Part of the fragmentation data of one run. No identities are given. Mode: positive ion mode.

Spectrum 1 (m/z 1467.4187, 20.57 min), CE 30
#1 889.4759; 95
#2 192.1978; 100
#3 185.7809; 86

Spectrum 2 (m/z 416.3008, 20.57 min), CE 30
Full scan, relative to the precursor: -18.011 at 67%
#1 228.3809; 15
#2 146.0573; 13
#3 116.5934; 15
#4 102.1278; 53
#5 88.1118; 100
#6 59.8388; 15

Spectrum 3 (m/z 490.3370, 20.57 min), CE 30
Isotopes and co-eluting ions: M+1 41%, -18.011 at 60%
#1 229.2062; 12
#2 161.8661; 12
#3 102.1276; 35
#4 88.1119; 100

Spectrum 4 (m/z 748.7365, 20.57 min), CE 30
#1 270.5824; 100
#2 125.4950; 98

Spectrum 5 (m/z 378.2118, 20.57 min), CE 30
#1 182.1487; 48
#2 88.1120; 100
#3 88.1018; 50

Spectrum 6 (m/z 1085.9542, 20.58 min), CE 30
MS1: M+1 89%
#1 509.9002; 93
#2 244.3199; 99
#3 170.1855; 100

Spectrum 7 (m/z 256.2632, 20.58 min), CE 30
#1 256.2637; 100
#2 199.7967; 10
#3 194.0093; 15
#4 110.9543; 10
#5 101.0024; 10
#6 80.0784; 9
#7 56.0631; 8

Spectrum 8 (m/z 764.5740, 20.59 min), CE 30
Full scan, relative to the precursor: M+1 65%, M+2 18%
#1 102.1275; 100
#2 88.1119; 8

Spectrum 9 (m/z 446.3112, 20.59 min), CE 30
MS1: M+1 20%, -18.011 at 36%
#1 302.2191; 10
#2 102.1278; 42
#3 88.1117; 100
#4 50.9275; 10

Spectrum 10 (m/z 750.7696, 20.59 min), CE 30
#1 88.1119; 100

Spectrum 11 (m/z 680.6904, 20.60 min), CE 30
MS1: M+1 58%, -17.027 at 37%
#1 495.2707; 50
#2 364.3525; 45
#3 237.8905; 49
#4 125.0771; 43
#5 117.9336; 49
#6 106.0975; 43
#7 88.1120; 100

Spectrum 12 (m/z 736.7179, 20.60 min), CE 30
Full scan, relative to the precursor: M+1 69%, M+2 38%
#1 527.9507; 100
#2 457.8069; 96
#3 356.3550; 96
#4 120.6954; 96

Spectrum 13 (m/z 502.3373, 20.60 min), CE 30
#1 404.8335; 10
#2 167.0792; 10
#3 102.1277; 39
#4 88.1119; 100

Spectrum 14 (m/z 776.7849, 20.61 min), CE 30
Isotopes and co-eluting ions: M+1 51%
#1 90.9752; 7
#2 88.1119; 100

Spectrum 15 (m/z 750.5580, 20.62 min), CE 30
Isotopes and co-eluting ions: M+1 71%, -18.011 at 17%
#1 88.1119; 100

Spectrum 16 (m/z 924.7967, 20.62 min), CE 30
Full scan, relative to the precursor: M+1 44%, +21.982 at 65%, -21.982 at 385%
#1 220.8297; 100

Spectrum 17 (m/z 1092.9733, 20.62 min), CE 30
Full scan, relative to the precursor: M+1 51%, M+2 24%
#1 551.4459; 94
#2 163.1148; 100
#3 144.2227; 93

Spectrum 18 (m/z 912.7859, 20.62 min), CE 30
#1 593.5372; 56
#2 592.5324; 99
#3 591.5262; 100
#4 590.5214; 45
#5 500.7863; 33
#6 201.1632; 42
#7 135.1169; 42
#8 131.0853; 39
#9 129.9629; 31
#10 121.1012; 41
#11 109.1008; 36
#12 97.1012; 38
#13 96.0890; 38

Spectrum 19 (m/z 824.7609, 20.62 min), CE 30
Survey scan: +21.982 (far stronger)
#1 562.4929; 100
#2 234.8018; 70
#3 154.0178; 65

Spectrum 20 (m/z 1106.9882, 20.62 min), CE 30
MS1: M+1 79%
#1 783.2964; 100
#2 193.9308; 91
#3 139.7018; 90

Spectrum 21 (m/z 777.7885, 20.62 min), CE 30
#1 88.1119; 100

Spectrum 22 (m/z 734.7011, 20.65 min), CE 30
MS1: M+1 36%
#1 685.1713; 67
#2 333.1915; 67
#3 168.0594; 71
#4 124.0494; 57
#5 111.1170; 81
#6 97.1013; 100
#7 83.0855; 83

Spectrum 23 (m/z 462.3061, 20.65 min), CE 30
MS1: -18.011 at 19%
#1 186.6108; 14
#2 182.1451; 15
#3 102.1278; 62
#4 88.1118; 100

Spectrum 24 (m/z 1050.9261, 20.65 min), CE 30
#1 223.5771; 100
#2 222.6598; 95
#3 124.2086; 86

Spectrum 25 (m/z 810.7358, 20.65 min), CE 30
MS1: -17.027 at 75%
#1 562.6419; 28
#2 552.4977; 74
#3 551.4993; 68
#4 550.4905; 45
#5 538.4850; 51
#6 524.4719; 38
#7 523.4648; 100
#8 522.4612; 50
#9 521.4529; 32
#10 434.7186; 30
#11 412.8297; 29
#12 109.1012; 44
#13 102.1281; 38
#14 95.0853; 29

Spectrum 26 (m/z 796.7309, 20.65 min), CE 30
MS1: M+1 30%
#1 538.4890; 58
#2 537.4792; 100
#3 212.4292; 43
#4 182.8641; 41
#5 146.7931; 44
#6 141.6161; 41
#7 131.2298; 38
#8 110.3699; 44

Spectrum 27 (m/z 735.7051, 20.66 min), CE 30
#1 311.6062; 100
#2 243.0217; 93
#3 208.8182; 91

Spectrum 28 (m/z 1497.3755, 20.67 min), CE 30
#1 732.7990; 25
#2 622.4775; 27
#3 359.0279; 61
#4 355.0707; 86
#5 341.0184; 51
#6 299.0611; 60
#7 281.0511; 50
#8 239.0954; 42
#9 225.0434; 66
#10 221.0847; 100

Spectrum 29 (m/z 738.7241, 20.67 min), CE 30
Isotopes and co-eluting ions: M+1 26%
#1 534.4414; 100
#2 102.1278; 82

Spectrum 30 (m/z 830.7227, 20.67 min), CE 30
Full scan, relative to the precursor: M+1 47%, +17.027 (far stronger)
#1 611.1255; 90
#2 184.0735; 100
#3 137.3187; 71
#4 121.1121; 89
#5 112.2101; 70
#6 94.4819; 75

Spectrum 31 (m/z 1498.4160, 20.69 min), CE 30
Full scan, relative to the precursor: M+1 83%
#1 429.0886; 20
#2 415.0374; 14
#3 359.0286; 47
#4 356.0704; 18
#5 355.0705; 71
#6 341.0168; 32
#7 300.0629; 19
#8 299.0621; 81
#9 295.1054; 12
#10 285.0104; 33
#11 281.0508; 62
#12 239.0950; 51
#13 225.0424; 72
#14 221.0841; 100

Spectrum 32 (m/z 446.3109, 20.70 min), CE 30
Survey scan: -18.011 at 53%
#1 317.5097; 13
#2 312.9335; 13
#3 187.2575; 13
#4 132.5590; 13
#5 120.6980; 14
#6 102.4404; 14
#7 102.1278; 70
#8 88.1119; 100
#9 74.7496; 14
#10 55.6278; 13
#11 54.3136; 14
#12 50.8030; 14

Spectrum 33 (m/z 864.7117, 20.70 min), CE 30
#1 864.7130; 100
#2 577.5251; 24
#3 369.3425; 8
#4 305.7357; 13
#5 102.1273; 27

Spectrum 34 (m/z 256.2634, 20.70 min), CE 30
#1 256.2631; 100
#2 230.0147; 10
#3 194.0080; 14
#4 137.8321; 9

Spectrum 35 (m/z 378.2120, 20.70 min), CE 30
#1 320.9897; 48
#2 223.7821; 49
#3 88.1117; 100
#4 74.0963; 57

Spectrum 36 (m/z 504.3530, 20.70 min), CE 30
#1 102.1277; 37
#2 88.1118; 100
#3 85.5818; 9
#4 66.3808; 9
#5 65.1427; 11

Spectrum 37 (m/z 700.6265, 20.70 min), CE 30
#1 154.5384; 67
#2 143.0161; 100
#3 88.1125; 83

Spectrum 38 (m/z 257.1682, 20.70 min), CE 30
#1 257.1669; 100
#2 233.7039; 10
#3 211.4184; 10
#4 175.0892; 13
#5 81.4321; 10

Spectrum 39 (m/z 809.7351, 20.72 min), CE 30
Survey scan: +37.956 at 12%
#1 551.4942; 100
#2 446.9406; 80
#3 345.4517; 88
#4 161.3165; 79
#5 112.7485; 84
#6 97.1010; 87

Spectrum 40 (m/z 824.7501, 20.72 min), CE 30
#1 566.5169; 41
#2 565.5035; 87
#3 564.5034; 73
#4 552.4984; 51
#5 551.4930; 100
#6 550.4887; 63
#7 549.4867; 59
#8 538.4835; 88
#9 537.4771; 78
#10 524.4719; 46
#11 384.9436; 47
#12 279.9554; 43
#13 137.1325; 51
#14 95.0853; 66

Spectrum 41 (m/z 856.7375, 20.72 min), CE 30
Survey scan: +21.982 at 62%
#1 856.7467; 50
#2 250.2536; 100
#3 243.4692; 21
#4 174.9388; 19

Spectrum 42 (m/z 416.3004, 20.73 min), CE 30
#1 372.1305; 18
#2 102.1278; 42
#3 88.1120; 100
#4 70.8939; 16

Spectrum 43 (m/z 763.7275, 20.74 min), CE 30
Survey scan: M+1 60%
#1 619.9683; 6
#2 616.4594; 5
#3 102.1275; 100
#4 97.3274; 5

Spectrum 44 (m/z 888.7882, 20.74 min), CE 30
#1 592.5312; 100
#2 524.0649; 51
#3 193.9375; 54
#4 135.1158; 73

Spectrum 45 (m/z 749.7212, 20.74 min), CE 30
#1 710.3456; 7
#2 102.1273; 9
#3 88.1119; 100
#4 87.7004; 7

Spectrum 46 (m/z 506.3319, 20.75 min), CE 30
#1 255.9156; 14
#2 237.4623; 12
#3 236.3070; 11
#4 102.1279; 26
#5 88.1118; 100

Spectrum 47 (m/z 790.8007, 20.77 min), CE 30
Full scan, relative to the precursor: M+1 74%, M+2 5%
#1 89.0598; 4
#2 88.1119; 100

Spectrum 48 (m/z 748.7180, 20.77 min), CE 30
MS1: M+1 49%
#1 665.5847; 58
#2 277.1887; 54
#3 111.1162; 57
#4 97.1011; 100

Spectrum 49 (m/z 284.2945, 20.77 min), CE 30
#1 284.2959; 100
#2 96.7694; 24
#3 96.7416; 23
#4 59.5799; 22

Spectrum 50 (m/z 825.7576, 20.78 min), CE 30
#1 567.1815; 99
#2 396.1756; 100
#3 137.1328; 100
#4 101.9073; 85

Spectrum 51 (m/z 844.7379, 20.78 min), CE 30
#1 844.7470; 96
#2 602.5214; 82
#3 575.5146; 45
#4 561.4891; 50
#5 559.4739; 56
#6 522.5768; 41
#7 250.2530; 77
#8 137.9975; 47
#9 123.1161; 50
#10 109.1009; 70
#11 95.0855; 100

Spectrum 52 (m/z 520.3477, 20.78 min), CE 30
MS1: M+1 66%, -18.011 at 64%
#1 341.2875; 17
#2 102.1276; 66
#3 88.1118; 100
#4 64.0158; 17

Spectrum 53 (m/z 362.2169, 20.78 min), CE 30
#1 248.8055; 47
#2 171.9913; 41
#3 157.0026; 44
#4 111.0336; 49
#5 102.1271; 74
#6 88.1120; 100
#7 58.0202; 45

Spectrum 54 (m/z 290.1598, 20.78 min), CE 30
#1 187.9780; 100
#2 169.9642; 65
#3 169.0855; 78
#4 78.9450; 67

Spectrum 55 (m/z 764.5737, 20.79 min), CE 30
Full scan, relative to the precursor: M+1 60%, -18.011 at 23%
#1 102.1274; 100
#2 88.1118; 5

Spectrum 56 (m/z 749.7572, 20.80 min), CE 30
#1 306.0580; 7
#2 219.7544; 7
#3 165.1249; 7
#4 156.8868; 6
#5 88.1119; 100

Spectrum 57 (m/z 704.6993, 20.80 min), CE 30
#1 200.0638; 81
#2 102.1281; 100
#3 99.0451; 78
#4 97.1011; 88
#5 83.0854; 92

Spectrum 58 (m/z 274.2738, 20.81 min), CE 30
#1 274.2736; 100
#2 135.0275; 13
#3 134.6107; 15
#4 63.5177; 12

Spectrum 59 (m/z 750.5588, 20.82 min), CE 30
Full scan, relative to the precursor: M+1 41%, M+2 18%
#1 88.1119; 100

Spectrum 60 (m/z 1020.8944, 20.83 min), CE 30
#1 517.7914; 99
#2 175.9675; 100

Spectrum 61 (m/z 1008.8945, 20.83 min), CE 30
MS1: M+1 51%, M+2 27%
#1 419.9994; 97
#2 415.2659; 100
#3 206.6195; 85
#4 201.3083; 98
#5 114.6032; 84

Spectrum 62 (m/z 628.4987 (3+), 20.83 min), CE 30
#1 1278.9369; 37
#2 936.6724; 43
#3 871.1353; 35
#4 415.2527; 100
#5 177.1121; 77
#6 158.4688; 36

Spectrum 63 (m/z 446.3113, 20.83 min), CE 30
#1 212.8095; 15
#2 129.0944; 13
#3 102.1276; 54
#4 88.1118; 100

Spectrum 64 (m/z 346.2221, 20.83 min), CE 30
#1 311.1360; 52
#2 257.9084; 43
#3 134.9802; 53
#4 102.1272; 60
#5 88.1120; 100

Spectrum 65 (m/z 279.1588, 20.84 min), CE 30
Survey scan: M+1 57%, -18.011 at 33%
#1 149.0228; 100
#2 85.9841; 9
#3 61.0342; 8

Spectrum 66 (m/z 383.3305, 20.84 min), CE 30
#1 383.3315; 100
#2 85.5555; 17
#3 60.3882; 19

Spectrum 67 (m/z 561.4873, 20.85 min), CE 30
#1 561.4902; 100
#2 149.1325; 15
#3 135.1167; 17
#4 121.1020; 16
#5 111.1164; 13
#6 109.1006; 19
#7 102.1281; 21
#8 97.1008; 16
#9 95.0852; 24
#10 88.1119; 40
#11 83.0855; 29
#12 81.0698; 34
#13 69.0694; 16

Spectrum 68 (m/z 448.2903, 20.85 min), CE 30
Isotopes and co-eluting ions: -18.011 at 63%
#1 305.1827; 13
#2 139.0365; 15
#3 102.1272; 33
#4 88.1119; 100

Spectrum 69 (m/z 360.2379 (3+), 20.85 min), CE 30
#1 1028.6057; 100
#2 691.7217; 83
#3 580.8736; 100
#4 436.3756; 83
#5 395.7568; 88
#6 374.3082; 99
#7 370.5557; 84
#8 275.2443; 90

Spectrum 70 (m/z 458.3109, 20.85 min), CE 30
#1 102.1277; 88
#2 88.1122; 100
#3 77.6020; 28
#4 62.1576; 25

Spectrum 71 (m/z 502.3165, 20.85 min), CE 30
#1 481.0775; 10
#2 267.4272; 10
#3 158.4523; 9
#4 102.1280; 27
#5 88.1118; 100
#6 59.4062; 9

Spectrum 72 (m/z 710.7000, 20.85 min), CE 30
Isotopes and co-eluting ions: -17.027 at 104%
#1 437.6948; 73
#2 288.7090; 66
#3 237.8109; 68
#4 111.1167; 100
#5 97.1143; 72
#6 88.1116; 75

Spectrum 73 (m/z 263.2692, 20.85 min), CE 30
#1 146.1543; 14
#2 132.7809; 7
#3 132.1381; 100
#4 88.0075; 8
#5 55.8459; 7
#6 55.8150; 7

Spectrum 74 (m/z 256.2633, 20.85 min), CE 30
#1 256.2632; 100
#2 194.0096; 20
#3 50.0566; 10

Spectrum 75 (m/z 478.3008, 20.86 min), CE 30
#1 88.1119; 100

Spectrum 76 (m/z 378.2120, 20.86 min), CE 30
#1 368.2984; 81
#2 334.0862; 83
#3 110.9446; 100
#4 88.1122; 98

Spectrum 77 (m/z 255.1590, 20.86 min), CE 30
#1 118.2049; 100
#2 70.1413; 89
#3 60.5014; 83
#4 51.8021; 86
#5 50.8480; 87

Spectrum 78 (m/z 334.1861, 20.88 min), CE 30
#1 313.9284; 91
#2 153.0355; 100
#3 106.8573; 94
#4 93.8947; 95

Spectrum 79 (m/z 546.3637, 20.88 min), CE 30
#1 400.8724; 32
#2 291.9379; 33
#3 221.1404; 33
#4 102.1276; 72
#5 88.1120; 100

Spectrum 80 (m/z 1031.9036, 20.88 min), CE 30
#1 582.8638; 100
#2 323.3957; 88
#3 268.9773; 96
#4 145.9743; 80

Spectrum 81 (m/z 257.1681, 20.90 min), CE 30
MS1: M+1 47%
#1 257.1668; 100
#2 254.8289; 16
#3 163.0845; 14

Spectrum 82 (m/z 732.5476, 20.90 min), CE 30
#1 612.2552; 37
#2 502.3160; 33
#3 205.9135; 38
#4 184.0722; 31
#5 133.0860; 96
#6 97.9721; 28
#7 89.0596; 100

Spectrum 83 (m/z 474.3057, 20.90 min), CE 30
#1 200.1888; 38
#2 161.1433; 35
#3 102.1276; 85
#4 88.1119; 100

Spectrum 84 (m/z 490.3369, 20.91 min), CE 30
#1 102.1275; 44
#2 88.1118; 100
#3 80.9691; 18
#4 73.0346; 21

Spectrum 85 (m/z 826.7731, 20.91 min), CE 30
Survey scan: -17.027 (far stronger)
#1 595.3507; 100
#2 383.3907; 96
#3 155.6550; 98

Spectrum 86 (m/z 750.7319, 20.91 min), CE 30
#1 675.8770; 4
#2 88.1119; 100

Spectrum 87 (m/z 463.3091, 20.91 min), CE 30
#1 252.8818; 61
#2 221.8893; 52
#3 88.1120; 100

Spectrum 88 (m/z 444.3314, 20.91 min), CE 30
#1 128.7890; 33
#2 102.1277; 77
#3 97.2683; 27
#4 88.1119; 100
#5 81.3993; 28
#6 71.2223; 31
#7 60.1134; 27

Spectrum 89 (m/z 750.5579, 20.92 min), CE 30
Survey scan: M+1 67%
#1 88.1119; 100

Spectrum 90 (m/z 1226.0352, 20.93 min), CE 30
#1 810.8953; 92
#2 568.4023; 79
#3 143.9522; 100

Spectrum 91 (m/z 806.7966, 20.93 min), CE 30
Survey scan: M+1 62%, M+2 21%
#1 88.1119; 100

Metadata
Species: Caenorhabditis elegans
MS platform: Thermo Orbitrap ID-X Tribrid
Study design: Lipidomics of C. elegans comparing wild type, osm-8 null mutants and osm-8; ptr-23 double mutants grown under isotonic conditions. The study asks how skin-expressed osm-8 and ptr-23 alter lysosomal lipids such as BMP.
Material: whole worms (day 1 adults)
Genotype: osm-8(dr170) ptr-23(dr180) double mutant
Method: positive mode lipidomics, C18
Time: day 1 adult
Medium: NGM plates with OP50, 51 mM NaCl
Project: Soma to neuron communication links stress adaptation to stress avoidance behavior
